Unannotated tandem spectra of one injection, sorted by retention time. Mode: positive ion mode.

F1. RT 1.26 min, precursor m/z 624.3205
104.107	28
105.110	6
146.982	3
337.274	4
461.203	31
483.248	44
503.188	8
507.247	10
542.322	100
564.241	4
564.302	13
566.321	15
624.322	83

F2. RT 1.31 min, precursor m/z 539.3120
86.098	1
104.107	10
124.999	4
166.060	1
184.073	16
240.097	2
319.194	4
337.201	1
337.276	6
375.352	1
455.184	7
456.194	1
473.191	2
473.217	1
485.399	2
499.213	2
502.264	4
502.328	13
503.266	1
503.330	2
503.410	4
509.775	6
510.277	1
520.326	2
521.335	1
521.422	6
537.588	2
539.312	100

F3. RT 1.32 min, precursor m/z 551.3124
86.098	1
104.107	10
119.092	1
125.000	1
184.073	11
240.098	3
319.195	1
337.275	2
343.191	1
344.209	1
355.216	1
361.270	1
448.253	1
455.173	1
463.188	1
473.200	1
479.186	5
492.275	6
497.193	2
499.214	2
499.750	1
502.328	6
521.779	3
526.330	4
534.244	1
544.341	2
549.555	2
551.310	100

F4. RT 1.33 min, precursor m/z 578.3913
104.107	4
184.072	13
502.328	8
520.340	100
578.393	11

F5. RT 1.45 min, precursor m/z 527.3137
59.063	1
86.095	1
104.106	11
161.018	1
184.072	3
219.173	1
240.099	5
313.271	3
319.191	1
337.269	4
338.276	2
344.294	1
355.278	2
386.274	4
419.193	1
424.254	2
455.185	7
467.273	5
468.277	23
475.222	2
478.264	2
478.329	2
497.774	4
502.253	2
502.326	6
509.282	2
525.640	1
527.311	100

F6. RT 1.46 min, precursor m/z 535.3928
86.097	5
162.954	24
255.156	5
307.106	3
314.276	5
339.248	16
363.171	4
419.233	4
475.166	11
475.221	19
475.294	6
475.371	3
476.225	100
499.379	6
517.384	9
535.395	90

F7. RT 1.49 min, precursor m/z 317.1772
56.966	1
71.953	1
97.967	1
98.976	1
110.975	2
119.014	1
155.084	1
159.051	1
168.041	1
196.922	1
209.084	1
221.085	1
255.211	1
256.965	12
261.121	1
274.974	2
296.195	1
299.193	1
299.273	1
300.266	2
301.224	1
317.179	100

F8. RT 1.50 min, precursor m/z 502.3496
86.097	1
104.107	1
131.007	1
133.085	1
247.206	1
291.231	1
313.273	12
319.282	4
359.207	4
361.274	6
399.246	1
443.275	26
459.241	1
484.284	4
485.349	8
502.349	100

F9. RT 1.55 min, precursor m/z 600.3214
104.107	64
105.110	13
313.271	4
437.203	23
459.247	44
518.322	100
540.305	10
600.323	59

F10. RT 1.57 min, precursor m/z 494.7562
87.044	4
104.108	20
125.000	8
184.073	100
185.081	11
281.166	7
375.183	21
434.381	11
476.382	9
477.308	13
477.395	31
478.329	34

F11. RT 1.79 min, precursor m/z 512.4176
86.095	3
89.060	3
125.000	5
133.085	8
177.111	5
184.073	93
185.076	43
186.077	33
257.253	3
301.276	4
327.199	9
431.388	6
441.373	9
459.382	10
477.395	19
480.348	3
494.348	12
495.394	71
512.416	100

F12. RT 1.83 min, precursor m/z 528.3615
104.107	7
161.017	3
339.288	3
345.298	1
425.262	5
469.290	44
478.326	2
504.347	1
528.364	100

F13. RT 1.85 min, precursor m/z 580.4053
104.107	3
184.073	15
301.141	3
440.250	5
504.347	6
522.356	100
580.403	25

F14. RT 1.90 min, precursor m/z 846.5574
463.220	13
485.265	10
544.338	52
566.320	6
846.557	100

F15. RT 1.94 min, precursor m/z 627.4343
104.107	3
105.111	1
301.138	1
325.212	29
463.219	1
464.221	3
485.262	1
486.263	4
496.343	1
507.278	1
510.355	3
544.341	1
545.340	11
567.316	2
567.392	1
609.429	1
627.444	100

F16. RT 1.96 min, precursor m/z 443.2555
175.014	25
227.046	7
231.074	7
275.067	14
323.194	3
331.131	100
387.193	79
408.352	4
443.256	77

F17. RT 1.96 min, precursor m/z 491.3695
109.103	1
117.007	1
125.013	1
147.027	1
165.034	1
183.039	4
211.128	18
229.002	10
239.161	4
267.041	3
275.200	1
279.235	1
303.228	6
323.098	1
379.107	2
379.168	1
379.179	1
385.347	1
389.345	2
403.355	6
413.341	5
431.352	17
435.168	16
435.230	6
445.407	1
473.365	2
473.403	1
491.371	100

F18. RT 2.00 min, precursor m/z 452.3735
55.069	1
60.079	1
85.030	6
89.062	2
99.121	1
119.085	1
133.087	3
145.121	1
161.133	1
239.148	15
389.348	1
392.287	1
416.354	2
417.333	8
435.162	1
435.229	2
435.371	12
452.373	100

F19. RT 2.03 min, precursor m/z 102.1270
58.068	6
60.047	82
60.084	31
74.098	4
102.129	100

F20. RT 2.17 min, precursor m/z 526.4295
125.000	4
184.073	100
185.076	37
186.078	25
508.365	8
509.403	14
526.430	27

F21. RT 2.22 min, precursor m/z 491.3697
177.124	1
211.130	3
223.167	1
239.161	6
247.166	1
261.242	1
267.037	1
267.191	3
275.198	3
295.224	1
303.234	2
323.250	1
327.288	1
379.096	3
379.167	4
385.351	2
403.355	3
413.338	1
427.312	1
431.353	10
435.229	6
447.346	1
449.382	1
455.357	6
456.337	2
473.361	2
473.437	2
491.372	100

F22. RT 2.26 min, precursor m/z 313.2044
65.040	3
91.054	73
121.027	6
149.023	100
205.085	23
239.075	4
253.217	4
295.196	50
313.207	30

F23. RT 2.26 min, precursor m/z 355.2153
263.237	4
295.195	100
313.205	36
331.218	6
355.215	9

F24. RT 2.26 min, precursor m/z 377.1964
256.964	8
295.194	100
313.205	37
331.214	7
336.221	10
354.236	4
377.198	35

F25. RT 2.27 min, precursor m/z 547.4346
146.981	28
147.985	3
341.305	10
342.309	33
487.281	18
488.285	100
547.436	7

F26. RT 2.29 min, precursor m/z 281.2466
69.070	3
81.077	4
121.028	9
122.033	4
147.113	5
149.024	56
150.027	95
151.028	100
184.070	5
206.088	9
207.090	20
240.099	6
245.224	7
263.240	6
281.246	14

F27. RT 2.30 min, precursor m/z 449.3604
59.062	1
287.197	1
301.217	1
301.255	1
305.244	1
319.226	1
333.277	1
346.310	2
359.331	1
385.357	2
389.339	2
391.371	1
395.332	1
403.356	4
413.345	10
431.359	11
449.360	100

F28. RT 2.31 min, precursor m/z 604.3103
104.107	4
146.981	4
341.305	9
487.279	47
546.354	86
569.396	5
604.312	100

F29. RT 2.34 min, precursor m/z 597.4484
155.103	1
184.071	1
280.234	1
318.219	1
437.353	1
537.233	2
538.317	2
561.486	8
562.484	1
567.348	1
567.831	1
579.411	2
579.436	2
579.498	15
580.490	1
580.521	2
597.450	100

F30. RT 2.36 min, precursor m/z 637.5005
104.107	4
184.072	4
297.015	1
462.193	1
463.316	1
487.278	1
506.358	3
521.265	6
525.179	2
525.370	1
531.474	1
546.339	1
577.295	5
577.329	1
577.383	1
581.238	1
619.292	3
619.423	1
637.500	100

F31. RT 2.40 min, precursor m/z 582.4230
184.072	11
441.764	3
506.362	6
524.370	100
582.424	12

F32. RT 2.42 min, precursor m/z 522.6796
86.097	4
104.108	17
125.001	8
135.117	4
166.062	4
184.073	100
258.108	3
477.233	3
486.405	7
491.790	6
500.797	11
504.349	33
504.420	17
505.435	12
507.366	3
520.712	3

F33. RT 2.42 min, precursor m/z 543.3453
86.098	1
104.108	11
162.946	2
181.025	1
184.073	1
236.983	1
240.099	2
316.951	1
323.227	1
341.304	4
342.307	1
346.011	1
373.197	1
447.220	1
447.285	1
459.219	3
477.229	2
484.264	1
503.246	1
504.804	1
506.293	3
506.361	13
507.365	3
513.807	7
514.309	2
541.599	1
543.346	100

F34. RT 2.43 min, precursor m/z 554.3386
86.098	2
104.107	16
146.986	2
162.947	2
203.009	8
206.054	2
238.880	2
262.081	8
323.227	1
338.936	1
375.186	2
384.182	2
402.040	2
421.207	2
447.213	2
459.216	1
477.224	1
487.279	3
494.173	2
503.242	1
506.294	3
519.444	1
524.796	3
537.439	1
546.348	1
552.532	1
554.336	100

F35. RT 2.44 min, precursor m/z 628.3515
104.108	100
105.111	20
465.236	21
487.280	37
546.353	84
568.338	8
611.474	10
626.455	7
628.356	56

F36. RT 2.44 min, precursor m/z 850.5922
465.236	17
487.280	14
546.353	60
568.336	7
850.591	100

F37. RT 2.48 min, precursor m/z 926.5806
541.219	6
644.321	32
763.455	12
866.556	100
926.576	20

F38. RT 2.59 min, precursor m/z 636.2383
184.073	4
337.021	4
469.119	3
525.183	25
565.209	8
581.243	100
621.274	7

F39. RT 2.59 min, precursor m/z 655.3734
393.087	3
525.181	5
526.185	13
581.244	11
582.248	42
637.307	4
638.310	100

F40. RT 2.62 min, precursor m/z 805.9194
321.209	5
337.031	3
339.225	5
393.083	5
525.182	15
581.243	46
582.252	6
637.304	100
638.310	21
656.278	16
656.780	4
659.290	12
665.288	16
665.789	6
769.379	7
797.408	68
797.909	47
805.921	99

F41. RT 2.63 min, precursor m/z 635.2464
147.121	22
151.034	4
184.074	39
227.051	11
337.023	97
353.198	7
355.215	87
355.238	27
371.207	14
373.226	66
393.095	43
469.114	43
469.133	23
525.178	84
579.234	35
581.239	100
617.427	36
617.452	13
635.249	45

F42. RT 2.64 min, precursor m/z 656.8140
337.022	3
393.087	3
525.183	10
526.179	3
527.187	8
528.188	6
581.244	38
582.248	10
583.250	26
584.253	31
637.307	90
638.310	19
639.313	45
640.316	100
654.335	12
656.811	20

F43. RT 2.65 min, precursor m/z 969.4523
643.314	15
644.315	3
651.301	12
651.804	4
659.288	46
660.293	8
661.325	8
969.453	100

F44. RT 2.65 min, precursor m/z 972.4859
581.245	16
637.307	100
638.311	20
654.333	28
655.336	5
972.485	18

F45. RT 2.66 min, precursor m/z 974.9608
581.244	15
637.307	100
638.310	18
639.313	3
654.332	16
659.289	72
660.292	11
966.449	3
974.962	61

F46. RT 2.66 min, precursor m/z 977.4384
659.288	100
660.293	19
977.440	85

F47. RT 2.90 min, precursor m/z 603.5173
305.266	1
321.261	1
322.274	1
323.276	23
325.275	1
543.373	2
562.390	1
585.442	1
585.480	2
585.500	1
601.492	1
603.517	100

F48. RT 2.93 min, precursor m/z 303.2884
57.072	38
59.062	6
62.985	20
71.084	11
85.099	6
89.057	12
107.072	4
107.080	13
133.100	19
138.968	40
220.968	87
262.980	14
303.286	100

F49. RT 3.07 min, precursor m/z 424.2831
96.994	4
222.125	2
236.145	2
237.148	48
265.147	2
266.150	18
323.228	20
337.272	3
341.235	13
378.272	5
383.252	3
389.306	3
406.374	7
422.268	16
424.282	100

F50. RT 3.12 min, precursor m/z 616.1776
157.090	1
199.023	1
213.111	1
281.246	2
299.257	2
318.272	1
319.221	1
335.219	1
343.185	2
453.357	4
469.354	3
496.191	2
498.151	4
498.295	1
499.304	1
556.205	1
557.165	16
557.345	1
558.386	1
581.413	2
581.503	3
598.509	1
599.542	1
614.469	1
616.178	100

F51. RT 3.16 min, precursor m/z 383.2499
301.139	10
323.225	100
341.236	33
359.246	4
383.255	29

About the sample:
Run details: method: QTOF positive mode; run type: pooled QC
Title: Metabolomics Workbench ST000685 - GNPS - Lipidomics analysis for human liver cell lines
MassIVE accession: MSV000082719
